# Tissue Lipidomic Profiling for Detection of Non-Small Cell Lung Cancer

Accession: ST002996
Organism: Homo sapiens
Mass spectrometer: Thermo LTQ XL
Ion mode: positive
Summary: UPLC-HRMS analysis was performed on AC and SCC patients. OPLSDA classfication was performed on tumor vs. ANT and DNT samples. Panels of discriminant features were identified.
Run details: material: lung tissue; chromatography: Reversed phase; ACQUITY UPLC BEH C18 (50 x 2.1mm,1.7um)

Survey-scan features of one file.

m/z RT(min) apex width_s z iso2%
692.5215 5.21 3.5e7 9 1 11
902.5740 5.25 7.6e6 29 1 -
782.5696 5.29 7.2e8 13 1 13
584.5606 5.33 9.0e6 14 1 12
719.5402 5.33 8.5e6 21 - -
804.5507 5.35 1.2e7 23 1 -
715.5740 5.35 9.9e6 15 1 -
824.5787 5.37 1.9e7 12 1 -
768.5528 5.39 4.0e7 12 1 13
764.5214 5.41 1.3e7 19 1 -
718.5371 5.45 2.0e7 22 - -
766.5733 5.47 1.7e7 16 1 8
878.5743 5.47 8.2e6 22 1 14
740.5579 5.47 8.0e6 15 1 -
738.5033 5.47 6.9e6 14 1 -
719.5691 5.49 6.7e7 14 1 -
625.5185 5.53 1.1e7 30 1 -
794.5678 5.53 9.7e6 17 1 17
760.5121 5.53 8.7e6 21 1 -
822.5998 5.56 1.1e7 10 1 -
452.3213 5.58 5.8e6 44 - -
536.1650 5.60 6.2e6 15 1 28
540.5348 5.62 1.1e8 15 1 8
744.5532 5.62 7.0e7 15 1 12
790.5745 5.62 1.6e7 17 1 -
740.5219 5.64 1.7e7 16 1 -
575.5029 5.66 2.0e7 15 1 9
848.6152 5.68 9.9e6 13 1 14
586.4380 5.68 8.5e6 12 1 8
806.5698 5.70 7.1e8 13 1 17
828.5502 5.70 2.2e7 13 1 -
764.5558 5.72 1.5e7 13 1 -
1024.6771 5.72 7.1e6 11 1 21
770.5683 5.75 1.7e7 12 1 10
601.5184 5.75 1.7e7 13 1 10
832.5841 5.77 7.9e7 11 1 17
858.5995 5.77 1.2e7 10 1 18
792.5898 5.80 2.1e7 10 1 11
121.1224 5.80 1.5e7 46 - -
725.5556 5.84 3.8e7 9 1 11
492.4770 5.86 1.4e7 17 1 6
703.6257 5.86 1.2e7 17 - -
510.4877 5.88 1.4e7 18 1 9
124.9998 5.88 6.8e6 7 - -
184.0731 5.90 5.7e7 54 1 -
703.5745 5.92 2.8e9 16 1 10
175.8909 5.92 6.7e6 16 - -
706.5375 5.94 3.8e8 15 1 11
862.6231 6.01 2.7e7 13 1 16
121.1224 6.01 1.3e7 24 - -
764.5210 6.06 4.4e7 17 1 14
536.5033 6.06 2.6e7 17 1 -
518.4926 6.06 2.3e7 17 1 -
748.5265 6.06 1.8e7 22 1 -
729.5894 6.08 4.7e7 21 1 13
339.2890 6.10 8.7e6 23 1 -
782.6286 6.10 6.8e6 12 - -
782.5696 6.14 1.8e9 16 1 -
790.5366 6.16 1.5e7 16 1 11
722.5113 6.16 1.5e7 16 1 -
804.5503 6.16 1.0e7 19 1 -
732.5533 6.25 5.8e8 22 1 12
808.5842 6.25 4.6e8 14 1 15
775.5463 6.25 6.5e6 13 1 -
790.5734 6.28 3.2e7 11 1 -
121.1224 6.30 1.2e7 6 - -
836.5425 6.34 7.0e7 14 1 -
758.5694 6.40 3.2e9 19 1 11
834.5993 6.40 3.6e7 25 1 16
189.6394 6.40 7.6e6 19 2 -
780.5512 6.42 1.3e7 27 1 -
700.5708 6.47 1.2e7 15 1 -
784.5849 6.53 9.1e8 36 1 13
740.5216 6.59 8.0e7 16 1 -
121.1224 6.59 1.3e7 29 - -
705.5900 6.61 3.1e8 19 1 11
904.5899 6.65 7.6e7 15 1 17
887.5629 6.65 2.9e7 15 1 17
690.5426 6.65 1.0e7 15 1 -
627.5341 6.67 9.0e7 15 1 11
766.5372 6.67 7.0e7 15 1 15
818.6045 6.67 2.4e7 16 1 16
762.5273 6.74 2.6e7 27 1 -
506.4928 6.74 1.2e7 16 1 9
524.5033 6.77 1.4e7 18 1 9
551.5029 6.77 1.2e7 22 1 -
720.5531 6.79 1.8e8 20 1 11
748.5269 6.79 1.7e8 20 1 -
717.5897 6.79 7.9e7 21 1 11
766.5741 6.81 3.6e8 19 1 -
812.5427 6.85 7.6e7 26 1 15
838.5580 6.87 1.9e7 25 1 -
716.5218 6.89 7.7e7 17 1 11
577.5185 6.91 4.1e7 20 1 9
774.5422 6.91 3.1e7 20 1 -
792.5896 6.93 1.1e8 18 1 -
692.5583 6.93 1.7e7 16 1 18
880.5901 6.97 1.0e7 19 1 16
746.5687 6.99 1.1e8 24 1 10
742.5373 6.99 1.0e8 19 1 11
796.5836 6.99 6.8e7 13 1 -
716.5577 7.02 2.1e7 25 1 -
822.5990 7.02 6.9e6 18 1 -
603.5341 7.04 3.0e7 30 1 12
121.1224 7.04 1.4e7 12 - -
768.5897 7.13 3.9e8 18 1 -
788.5427 7.13 8.0e7 19 1 11
794.6053 7.21 3.7e8 17 1 13
742.5737 7.21 1.1e8 17 1 -
610.1836 7.23 1.6e7 13 1 36
718.5713 7.28 2.6e7 31 1 10
121.1225 7.30 1.6e7 33 - -
772.5841 7.32 1.2e8 18 1 13
724.5277 7.38 6.7e8 18 1 12
834.5999 7.38 1.6e8 18 1 -
810.5998 7.38 1.6e8 21 1 14
820.6201 7.38 1.7e7 29 1 -
798.5980 7.42 1.1e7 25 1 -
583.5079 7.42 6.2e6 19 1 16
836.6112 7.45 3.8e7 21 - -
780.5890 7.47 1.1e7 21 1 -
768.5531 7.47 6.4e6 21 - -
750.5427 7.51 2.4e8 18 1 13
754.5358 7.51 7.1e6 15 1 -
744.5895 7.53 1.6e8 16 1 11
770.6049 7.55 1.0e8 13 1 9
837.6174 7.55 1.6e7 19 1 -
719.6054 7.57 1.2e7 13 1 -
568.5660 7.57 1.1e7 13 1 9
776.5574 7.57 1.0e7 25 - -
721.5065 7.60 3.6e7 8 1 32
708.5127 7.60 7.9e6 8 1 21
663.4535 7.62 4.4e8 10 1 12
680.4797 7.62 1.5e8 10 1 11
327.0779 7.62 9.4e6 9 1 -
694.4952 7.62 8.1e6 8 1 13
750.5992 7.62 7.0e6 10 1 -
814.5581 7.64 3.5e7 15 1 15
838.5582 7.64 1.2e7 14 1 20
756.5504 7.68 1.6e7 14 1 -
520.5085 7.72 1.8e8 15 1 7
734.6233 7.72 1.9e7 12 1 -
538.5191 7.74 2.1e8 15 1 8
734.5694 7.76 3.4e9 15 1 11
731.6055 7.76 2.2e8 18 1 12
121.1224 7.76 1.1e7 12 - -
183.6395 7.76 8.5e6 15 - -
124.9999 7.76 7.3e6 52 - -
184.0732 7.78 4.3e7 52 - -
700.5264 7.80 2.7e7 20 - -
734.6572 7.80 8.4e6 15 - -
701.5296 7.85 1.1e7 23 - -
760.6575 7.89 1.4e7 24 1 -
760.6425 7.89 1.2e7 27 1 -
760.5853 7.93 2.4e9 27 1 12
792.5531 7.93 3.0e7 21 1 -
190.1433 7.95 5.8e6 27 - -
564.5341 7.97 6.2e6 24 - -
810.6003 8.01 6.7e8 24 - -
757.6213 8.01 2.2e7 29 1 14
121.1224 8.01 1.0e7 12 - -
837.6182 8.03 1.7e7 22 - -
811.6034 8.07 3.4e8 24 - -
783.6371 8.07 1.4e7 24 1 -
836.6156 8.09 3.3e7 24 - -
840.5741 8.26 2.5e7 22 1 17
121.1225 8.26 1.6e7 24 - -
786.6011 8.37 2.0e9 26 1 13
786.5244 8.41 1.1e7 16 - -
738.5427 8.43 3.2e7 21 1 17
808.5827 8.43 1.4e7 28 1 -
692.5214 8.43 7.0e6 19 1 14
809.6522 8.47 1.7e7 49 1 -
718.5376 8.53 1.1e8 18 1 12
627.5342 8.55 7.1e6 20 1 -
882.6047 8.55 6.3e6 12 1 -
768.5534 8.58 3.3e8 20 1 13
540.5350 8.58 4.1e7 22 1 9
121.1224 8.64 1.4e7 12 - -
797.6230 8.64 1.3e7 22 1 8
820.6206 8.64 1.1e7 34 1 -
771.5638 8.64 8.6e6 34 - -
794.5677 8.66 1.6e7 21 1 -
733.6211 8.68 3.8e7 24 1 14
823.6404 8.75 6.1e6 23 1 -
790.5587 8.77 3.4e8 37 1 13
718.5737 8.80 3.1e8 19 1 -
121.1224 8.82 1.4e7 14 - -
837.6185 8.86 1.2e7 21 - -
748.5843 8.88 1.1e8 21 1 12
746.6249 8.88 8.2e6 10 1 -
776.5580 8.92 7.4e7 17 1 -
552.5348 8.92 6.6e6 19 - -
744.5890 8.94 1.4e8 19 1 -
794.6055 8.94 4.8e7 22 1 -
605.5496 8.94 2.9e7 44 1 10
812.6155 8.96 2.5e8 23 1 14
752.5582 8.96 9.9e7 19 1 -
816.5741 8.96 1.1e7 52 1 -
745.6217 8.98 2.0e7 19 - -
744.5526 9.00 1.6e8 21 1 11
121.1225 9.00 1.4e7 9 - -
774.5999 9.05 1.0e8 24 1 13
797.6523 9.07 1.0e7 18 1 20
684.2022 9.13 2.0e7 19 1 46
824.6130 9.13 6.5e6 17 - -
720.5898 9.15 3.1e8 23 1 12
829.6783 9.20 1.2e7 26 1 19
746.6053 9.22 3.6e8 27 1 11
121.1225 9.31 1.6e7 18 - -
796.6205 9.35 9.5e7 23 1 14
634.5398 9.35 1.2e7 24 - -
823.6388 9.35 7.6e6 26 1 -
770.6043 9.37 1.9e7 42 1 -
822.6359 9.41 1.4e7 30 - -
660.5554 9.43 1.3e7 24 - -
635.5432 9.43 5.8e6 25 1 -
794.5675 9.50 1.1e7 18 1 -
676.5269 9.50 9.7e6 21 1 -
121.1225 9.54 1.7e7 57 - -
800.6149 9.60 1.5e7 32 1 -
848.6516 9.60 7.6e6 23 - -
770.5675 9.62 3.0e7 26 1 13
778.5737 9.64 3.4e7 26 1 16
752.5588 9.66 3.8e8 22 1 15
702.5429 9.66 2.2e8 24 1 11
838.6311 9.66 5.7e7 24 1 16
773.6238 9.79 2.9e7 44 1 -
728.5582 9.81 4.9e7 43 - -
730.5657 9.81 6.4e6 43 - -
772.6203 9.85 5.9e7 46 - -
610.5401 9.90 1.3e7 18 1 15
615.4954 9.94 1.0e7 14 1 9
596.5969 9.94 5.9e6 15 1 10
636.5557 10.05 1.1e7 20 1 10
784.5824 10.09 2.3e7 18 - -
762.6009 10.11 6.3e8 18 1 13
781.6205 10.13 5.8e6 16 1 -
729.5615 10.17 2.2e7 43 - -
759.6370 10.19 2.6e8 22 1 13
566.5502 10.19 3.2e7 21 1 11
548.5397 10.19 2.2e7 22 1 -
184.0732 10.28 2.4e7 45 1 -
788.6749 10.34 6.5e6 26 - -
796.5841 10.36 2.6e7 23 1 18
788.6169 10.38 1.3e9 27 1 13
811.6682 10.38 4.1e8 28 1 15
787.6586 10.46 1.5e7 32 - -
785.6523 10.52 1.1e8 30 1 -
592.5658 10.52 5.9e6 30 1 -
814.6310 10.57 5.2e7 51 1 15
833.6493 10.71 8.8e6 53 - -
565.5663 11.02 9.9e6 23 1 9
716.5580 11.04 7.4e6 26 1 -
776.6150 11.04 6.2e6 56 - -
605.5492 11.06 7.5e6 29 1 12
746.5696 11.08 1.9e8 23 1 12
845.6090 11.24 6.3e6 22 1 6
772.5837 11.28 7.2e6 44 - -
824.6516 11.28 6.6e6 26 1 -
844.6054 11.30 1.1e7 32 - -
761.6519 11.31 1.8e7 25 1 12
799.6683 11.39 5.2e7 50 1 15
818.5898 11.39 1.3e7 28 1 14
814.6862 11.57 1.5e7 26 - -
773.6531 11.61 3.7e7 25 1 14
831.6941 11.61 3.5e7 25 1 16
772.6206 11.61 1.2e7 29 - -
780.5896 11.63 3.3e7 23 1 -
825.6853 11.74 6.5e6 33 1 15
802.6309 11.76 7.5e6 33 1 20
748.6209 11.90 4.9e7 30 1 12
758.2212 11.90 1.9e7 26 1 56
850.6675 11.96 6.6e6 32 - -
122.0813 12.02 6.3e6 68 - -
829.6787 12.04 7.9e6 37 1 -
591.4955 12.08 8.5e6 33 - -
774.6335 12.17 1.9e7 30 1 15
645.5448 12.17 1.0e7 27 1 11
824.6517 12.17 6.6e6 23 1 -
782.6032 12.17 6.4e6 23 1 9
662.5715 12.19 8.8e7 27 1 11
667.5268 12.19 6.9e7 37 1 11
341.3047 12.19 9.6e6 27 - -
384.3469 12.21 1.6e7 137 - -
683.5006 12.21 1.5e7 41 1 14
452.3214 12.21 6.7e6 166 - -
876.6833 12.31 8.2e6 27 1 16
617.5112 12.33 2.1e7 30 1 10
612.5560 12.33 7.6e6 25 1 10
730.5742 12.52 4.7e7 26 1 12
365.1052 12.58 8.7e6 105 - -
406.3290 12.60 1.7e7 76 - -
122.0813 12.62 6.5e6 42 - -
643.5268 12.78 1.6e7 28 1 -
638.5710 12.89 1.1e7 32 - -
835.6652 12.91 6.7e7 25 1 -
121.1225 12.99 1.7e7 12 - -
837.6715 12.99 1.0e7 23 - -
813.6846 13.01 1.2e9 38 1 -
851.6389 13.01 8.1e6 22 - -
809.6497 13.20 2.2e7 23 1 -
184.0732 13.22 2.6e7 49 1 -
787.6691 13.24 7.3e8 21 1 -
790.6297 13.24 2.2e7 29 1 16
839.6991 13.26 3.5e7 17 1 17
594.5815 13.26 2.6e7 19 1 10
816.6463 13.26 2.0e7 21 1 16
576.5710 13.30 1.9e7 19 1 8
646.6127 13.34 1.3e8 14 1 -
628.6021 13.34 6.6e7 14 1 11
813.7167 13.34 6.8e6 19 - -
620.5971 13.36 3.5e7 14 1 -
647.4581 13.38 4.7e7 9 1 11
602.5865 13.38 2.0e7 13 1 11
103.1121 13.38 6.5e6 15 - -
668.5943 13.40 1.6e7 16 1 -
664.5874 13.40 1.2e7 10 1 12
293.2107 13.40 6.2e6 12 1 -
842.6620 13.40 6.1e6 23 1 17
748.6200 13.42 8.5e6 19 1 14
810.6818 13.46 2.9e7 9 - -
792.6683 13.46 8.3e6 12 1 15
800.6158 13.46 6.1e6 13 1 25
774.5995 13.47 1.2e7 12 1 19
787.6025 13.47 7.8e6 24 - -
784.6654 13.49 2.4e7 8 1 8
369.3512 13.49 1.9e7 17 1 6
698.6076 13.49 1.1e7 10 1 12
766.6539 13.49 7.3e6 13 1 16
815.6919 13.51 2.1e8 46 1 13
872.6363 13.51 7.4e6 13 1 23
763.6031 13.51 6.5e6 35 1 -
593.5974 13.51 6.0e6 9 1 -
846.6208 13.53 3.5e7 12 1 15
789.6820 13.55 1.2e8 10 1 13
827.6993 13.55 7.6e7 15 1 15
690.6024 13.55 1.2e7 8 1 13
752.5583 13.55 7.7e6 36 1 -
811.6658 13.57 1.3e7 20 - -
666.6385 13.59 9.6e6 9 1 -
801.6844 13.61 3.7e8 9 1 14
823.6651 13.61 1.2e7 10 1 14
103.1121 13.61 8.2e6 14 - -
878.6988 13.63 2.6e7 8 1 21
833.7092 13.63 2.4e7 9 1 14
832.2395 13.63 2.2e7 7 1 62
608.5971 13.63 1.1e7 10 1 9
590.5865 13.63 7.0e6 10 1 -
776.6515 13.65 1.2e7 9 1 33
852.6827 13.67 9.0e6 12 1 -
634.6127 13.69 2.1e7 15 1 11
616.6021 13.69 1.2e7 15 1 13
696.5918 13.69 9.5e6 9 1 -
656.5948 13.69 6.5e6 12 1 12
619.5268 13.71 2.3e7 9 1 8
831.6936 13.71 1.4e7 10 1 -
640.5870 13.73 2.2e7 7 1 6
854.6986 13.73 2.2e7 9 1 16
758.6050 13.73 9.7e6 9 1 -
605.5500 13.73 9.2e6 9 1 10
764.6389 13.73 7.7e6 45 - -
614.5715 13.73 6.4e6 8 1 -
645.5422 13.75 2.5e7 7 1 12
680.4794 13.75 1.3e7 25 1 13
663.4530 13.76 4.1e7 27 1 12
121.1225 13.76 4.0e7 35 - -
1136.8025 13.76 7.6e6 8 1 31
406.3290 13.76 7.0e6 14 - -
103.1121 13.78 9.3e6 12 - -
798.6811 13.78 7.9e6 7 1 -
606.6177 13.80 5.8e6 6 1 -
841.7147 13.82 7.5e7 10 1 16
670.6100 13.82 4.8e7 21 1 -
686.5839 13.82 8.4e6 19 1 13
844.6772 13.82 8.2e6 12 1 15
870.6928 13.82 6.7e6 10 1 -
102.0918 13.82 6.3e6 239 - -
706.6812 13.84 1.6e7 17 1 13
648.6286 13.86 4.2e8 13 1 -
630.6178 13.86 2.2e8 13 1 10
815.7001 13.88 1.7e9 10 1 14
837.6809 13.88 4.2e7 14 1 -
184.0731 13.88 2.8e7 7 1 -
974.7492 13.88 5.9e6 9 1 21
264.2682 13.90 6.4e6 12 1 -
622.6128 13.92 1.7e8 9 1 10
604.6022 13.92 1.0e8 9 1 11
674.6440 13.92 1.0e7 10 1 -
680.6658 13.92 6.6e6 13 1 -
644.5944 13.96 1.4e7 15 1 -
721.5060 13.98 7.4e6 42 1 -
802.6306 14.02 6.3e6 8 1 11
812.6979 14.03 2.9e7 8 - -
874.6521 14.03 1.4e7 12 1 16
794.6856 14.03 7.8e6 7 1 15
834.6782 14.03 6.2e6 10 - -
650.6389 14.05 5.0e7 22 1 11
819.7207 14.07 1.3e7 10 1 -
624.6288 14.09 2.2e7 8 1 10
